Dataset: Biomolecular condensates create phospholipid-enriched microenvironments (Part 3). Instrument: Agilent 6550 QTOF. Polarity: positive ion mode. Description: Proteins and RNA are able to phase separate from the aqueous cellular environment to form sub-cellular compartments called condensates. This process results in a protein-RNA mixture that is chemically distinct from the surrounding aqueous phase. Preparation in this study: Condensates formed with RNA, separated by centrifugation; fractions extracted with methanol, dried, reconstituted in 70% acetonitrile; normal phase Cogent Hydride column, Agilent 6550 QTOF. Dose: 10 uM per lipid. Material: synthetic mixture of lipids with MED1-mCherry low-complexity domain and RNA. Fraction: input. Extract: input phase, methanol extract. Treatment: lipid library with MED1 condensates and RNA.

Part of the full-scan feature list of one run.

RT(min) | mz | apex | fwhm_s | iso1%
9.08 | 494.566 | 4.7e3 | 4 | -
9.08 | 152.107 | 4.5e3 | 23 | -
9.08 | 471.379 | 4.2e3 | 18 | -
9.10 | 315.256 | 1.0e4 | 36 | -
9.10 | 413.340 | 9.5e3 | 25 | -
9.10 | 221.189 | 6.0e3 | 26 | -
9.10 | 231.158 | 5.6e3 | 14 | -
9.10 | 290.283 | 4.9e3 | 14 | -
9.10 | 228.163 | 4.6e3 | 24 | -
9.10 | 934.640 | 4.3e3 | 11 | -
9.10 | 642.111 | 4.0e3 | 9 | -
9.11 | 341.278 | 1.6e4 | 90 | -
9.11 | 285.175 | 7.5e3 | 22 | -
9.11 | 256.264 | 6.9e3 | 27 | -
9.11 | 109.101 | 6.1e3 | 26 | -
9.11 | 275.124 | 5.9e3 | 24 | -
9.11 | 265.215 | 5.4e3 | 25 | -
9.11 | 449.338 | 5.1e3 | 25 | -
9.11 | 235.204 | 5.1e3 | 26 | -
9.11 | 227.128 | 5.0e3 | 9 | -
9.11 | 421.335 | 4.9e3 | 25 | -
9.13 | 220.170 | 1.9e4 | 104 | -
9.13 | 313.245 | 1.8e4 | 91 | -
9.13 | 313.194 | 1.1e4 | 16 | -
9.13 | 346.333 | 1.1e4 | 12 | -
9.13 | 258.242 | 1.1e4 | 13 | -
9.13 | 111.053 | 9.8e3 | 33 | -
9.13 | 265.184 | 7.5e3 | 11 | -
9.13 | 796.991 | 7.0e3 | 12 | -
9.13 | 267.230 | 6.1e3 | 26 | -
9.13 | 1051.031 | 5.5e3 | 5 | -
9.13 | 247.226 | 5.4e3 | 26 | -
9.15 | 353.012 | 3.3e4 | 13 | -
9.15 | 220.145 | 3.1e4 | 15 | -
9.15 | 224.129 | 2.2e4 | 83 | -
9.15 | 399.107 | 1.5e4 | 34 | -
9.15 | 239.163 | 1.4e4 | 25 | -
9.15 | 641.109 | 1.3e4 | 17 | -
9.15 | 139.088 | 1.3e4 | 21 | -
9.15 | 249.073 | 9.0e3 | 17 | -
9.15 | 155.106 | 6.1e3 | 25 | -
9.15 | 102.091 | 5.8e3 | 26 | -
9.15 | 525.021 | 5.8e3 | 7 | -
9.15 | 305.272 | 5.5e3 | 23 | -
9.15 | 457.363 | 5.2e3 | 24 | -
9.15 | 659.196 | 4.9e3 | 11 | -
9.15 | 254.147 | 4.6e3 | 7 | -
9.15 | 207.174 | 4.5e3 | 11 | -
9.16 | 185.092 | 4.0e4 | 18 | 12
9.16 | 138.091 | 3.5e4 | 76 | -
9.16 | 238.154 | 3.0e4 | 14 | -
9.16 | 701.022 | 1.8e4 | 11 | 49
9.16 | 343.225 | 1.7e4 | 59 | -
9.16 | 252.171 | 1.7e4 | 14 | -
9.16 | 1047.034 | 1.1e4 | 11 | 59
9.16 | 257.179 | 9.3e3 | 11 | -
9.16 | 229.179 | 8.3e3 | 61 | -
9.16 | 264.196 | 8.2e3 | 20 | -
9.16 | 523.023 | 7.8e3 | 6 | 63
9.16 | 643.105 | 6.3e3 | 14 | -
9.16 | 276.268 | 5.7e3 | 25 | -
9.16 | 259.161 | 5.6e3 | 9 | -
9.16 | 270.173 | 5.5e3 | 24 | -
9.16 | 201.149 | 4.6e3 | 11 | -
9.16 | 698.528 | 4.4e3 | 5 | -
9.16 | 242.178 | 4.3e3 | 25 | -
9.16 | 228.202 | 4.2e3 | 20 | -
9.16 | 240.163 | 4.1e3 | 13 | -
9.18 | 559.520 | 1.5e4 | 13 | 49
9.18 | 575.550 | 1.1e4 | 14 | -
9.18 | 373.268 | 9.3e3 | 47 | -
9.18 | 1045.038 | 8.3e3 | 10 | 70
9.18 | 253.179 | 8.2e3 | 46 | -
9.18 | 794.996 | 8.1e3 | 12 | -
9.18 | 524.022 | 7.8e3 | 8 | 61
9.18 | 234.186 | 7.7e3 | 49 | -
9.18 | 441.369 | 7.6e3 | 50 | -
9.18 | 350.244 | 7.0e3 | 26 | -
9.18 | 245.179 | 6.5e3 | 17 | -
9.18 | 835.587 | 5.2e3 | 7 | -
9.18 | 133.069 | 5.1e3 | 23 | -
9.18 | 292.226 | 4.3e3 | 25 | -
9.20 | 301.214 | 1.6e4 | 90 | -
9.20 | 199.169 | 1.5e4 | 100 | -
9.20 | 130.050 | 8.6e3 | 26 | -
9.20 | 284.204 | 7.7e3 | 24 | -
9.20 | 331.222 | 5.4e3 | 25 | -
9.20 | 199.104 | 5.4e3 | 9 | -
9.20 | 414.284 | 4.9e3 | 24 | -
9.20 | 201.112 | 4.7e3 | 9 | -
9.20 | 306.206 | 4.7e3 | 26 | -
9.20 | 384.340 | 4.4e3 | 6 | -
9.20 | 385.130 | 4.3e3 | 8 | -
9.20 | 139.110 | 4.1e3 | 5 | -
9.21 | 547.519 | 3.6e4 | 12 | -
9.21 | 262.180 | 1.7e4 | 19 | -
9.21 | 235.170 | 1.7e4 | 93 | -
9.21 | 315.228 | 1.4e4 | 48 | -
9.21 | 719.010 | 1.3e4 | 15 | 33
9.21 | 715.489 | 1.2e4 | 37 | 43
9.21 | 385.262 | 1.1e4 | 51 | -
9.21 | 573.536 | 9.6e3 | 13 | -
9.21 | 427.353 | 9.3e3 | 47 | -
9.21 | 415.316 | 7.6e3 | 45 | -
9.21 | 123.098 | 6.0e3 | 24 | -
9.21 | 261.221 | 5.0e3 | 6 | -
9.21 | 251.132 | 4.8e3 | 7 | -
9.21 | 723.004 | 4.6e3 | 12 | -
9.21 | 373.302 | 4.5e3 | 13 | -
9.21 | 833.655 | 4.2e3 | 11 | -
9.23 | 461.359 | 2.9e4 | 76 | 31
9.23 | 411.286 | 1.8e4 | 94 | -
9.23 | 197.154 | 1.7e4 | 96 | -
9.23 | 271.198 | 1.2e4 | 46 | -
9.23 | 413.337 | 1.1e4 | 61 | -
9.23 | 427.282 | 1.0e4 | 47 | -
9.23 | 372.996 | 9.3e3 | 15 | -
9.23 | 411.359 | 8.9e3 | 51 | -
9.23 | 259.197 | 8.5e3 | 8 | -
9.23 | 263.124 | 7.6e3 | 41 | -
9.23 | 262.105 | 7.4e3 | 10 | -
9.23 | 296.208 | 6.8e3 | 15 | -
9.23 | 363.322 | 6.8e3 | 27 | -
9.23 | 439.389 | 6.1e3 | 26 | -
9.23 | 328.279 | 5.4e3 | 10 | -
9.23 | 286.065 | 4.8e3 | 8 | -
9.23 | 373.306 | 4.6e3 | 22 | -
9.23 | 398.356 | 3.7e3 | 7 | -
9.23 | 593.490 | 3.6e3 | 5 | -
9.25 | 318.301 | 3.6e4 | 12 | 29
9.25 | 283.203 | 3.5e4 | 34 | -
9.25 | 159.076 | 3.0e4 | 14 | -
9.25 | 371.000 | 2.1e4 | 16 | -
9.25 | 299.230 | 1.5e4 | 90 | -
9.25 | 357.275 | 1.5e4 | 69 | -
9.25 | 399.322 | 1.2e4 | 64 | -
9.25 | 397.342 | 9.2e3 | 49 | -
9.25 | 359.253 | 8.4e3 | 49 | -
9.25 | 561.534 | 7.8e3 | 12 | -
9.25 | 208.134 | 7.3e3 | 17 | -
9.25 | 357.310 | 7.2e3 | 10 | -
9.25 | 399.355 | 6.9e3 | 4 | -
9.25 | 413.371 | 5.8e3 | 24 | -
9.25 | 203.147 | 5.7e3 | 25 | -
9.25 | 356.312 | 5.6e3 | 26 | -
9.25 | 339.339 | 4.8e3 | 5 | -
9.25 | 497.430 | 4.1e3 | 9 | -
9.25 | 415.242 | 3.9e3 | 9 | -
9.26 | 533.503 | 1.9e4 | 10 | 45
9.26 | 125.071 | 1.4e4 | 34 | -
9.26 | 548.523 | 1.4e4 | 11 | -
9.26 | 367.224 | 1.3e4 | 62 | -
9.26 | 243.195 | 9.4e3 | 59 | -
9.26 | 401.301 | 8.8e3 | 48 | -
9.26 | 381.239 | 8.2e3 | 47 | -
9.26 | 468.967 | 6.2e3 | 15 | -
9.26 | 348.183 | 5.7e3 | 8 | -
9.26 | 279.197 | 5.4e3 | 6 | -
9.26 | 395.312 | 5.2e3 | 7 | -
9.26 | 358.290 | 4.8e3 | 8 | -
9.26 | 214.145 | 4.5e3 | 13 | -
9.26 | 334.174 | 4.5e3 | 5 | -
9.26 | 663.091 | 4.3e3 | 6 | -
9.26 | 345.275 | 3.7e3 | 7 | -
9.28 | 545.504 | 2.6e4 | 12 | 45
9.28 | 721.507 | 1.5e4 | 71 | -
9.28 | 385.306 | 1.5e4 | 18 | -
9.28 | 387.284 | 8.8e3 | 50 | -
9.28 | 332.110 | 7.4e3 | 7 | -
9.28 | 455.384 | 6.6e3 | 28 | -
9.28 | 262.251 | 5.7e3 | 23 | -
9.30 | 531.489 | 3.7e4 | 11 | 36
9.30 | 371.255 | 2.1e4 | 72 | -
9.30 | 474.268 | 1.4e4 | 73 | -
9.30 | 304.286 | 8.5e3 | 6 | -
9.30 | 429.332 | 7.1e3 | 38 | -
9.31 | 106.049 | 1.8e4 | 7 | -
9.33 | 446.261 | 1.3e4 | 8 | -
9.35 | 505.472 | 2.5e4 | 8 | -
9.35 | 379.183 | 2.2e4 | 15 | -
9.35 | 784.491 | 2.1e4 | 10 | -
9.35 | 342.015 | 1.3e4 | 34 | -
9.36 | 354.012 | 3.0e4 | 7 | -
9.41 | 655.124 | 3.1e4 | 15 | -
9.54 | 331.101 | 2.8e4 | 25 | -
9.58 | 349.018 | 1.8e4 | 13 | -
9.59 | 130.050 | 2.2e4 | 8 | -
9.63 | 370.367 | 3.1e4 | 8 | -
9.63 | 323.134 | 2.5e4 | 45 | -
9.64 | 209.118 | 1.9e4 | 40 | -
9.66 | 360.362 | 2.2e4 | 9 | -
9.66 | 260.166 | 1.8e4 | 36 | -
9.68 | 306.130 | 3.0e4 | 24 | -
9.68 | 312.326 | 2.5e4 | 10 | -
9.69 | 351.155 | 2.7e4 | 7 | -
9.69 | 317.057 | 1.4e4 | 8 | -
9.69 | 721.507 | 1.4e4 | 33 | -
9.69 | 213.185 | 1.4e4 | 31 | -
9.69 | 336.236 | 1.2e4 | 8 | -
9.71 | 342.336 | 3.9e4 | 10 | -
